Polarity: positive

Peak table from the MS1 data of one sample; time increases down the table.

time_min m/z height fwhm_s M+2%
2.24 613.185 9.1e0 7 -
2.24 102.514 6.1e0 6 -
2.26 103.970 7.8e0 14 -
2.28 434.108 1.3e1 5 -
2.28 494.015 9.1e0 9 -
2.30 139.995 2.9e1 7 -
2.30 113.973 2.4e1 15 -
2.30 155.973 6.9e0 12 -
2.30 109.977 6.7e0 8 -
2.31 135.983 8.1e0 11 -
2.33 110.982 6.1e0 10 -
2.35 140.967 3.4e1 8 -
2.35 128.959 1.7e1 19 -
2.36 143.003 1.8e1 6 -
2.36 182.978 1.7e1 7 -
2.36 130.974 1.6e1 7 -
2.36 101.514 1.6e1 20 -
2.36 298.872 8.1e0 6 -
2.36 381.868 7.1e0 13 -
2.40 492.159 8.1e0 8 -
2.45 343.119 1.1e1 10 -
2.47 125.975 2.2e1 34 -
2.47 187.943 1.0e1 5 -
2.47 484.147 9.1e0 13 -
2.48 113.974 2.3e1 6 -
2.52 141.970 3.1e1 8 -
2.52 104.116 4.1e0 10 -
2.53 267.905 1.1e1 8 -
2.53 126.974 9.8e0 11 -
2.53 467.121 8.1e0 8 -
2.55 139.998 3.1e1 30 -
2.55 144.975 1.3e1 13 -
2.55 187.992 7.4e0 5 -
2.57 154.979 2.6e1 15 -
2.57 109.977 4.1e0 7 -
2.58 495.993 7.5e0 13 -
2.60 281.066 1.4e1 9 -
2.62 178.058 3.2e1 8 -
2.62 537.000 3.1e1 4 -
2.64 113.971 2.5e1 28 -
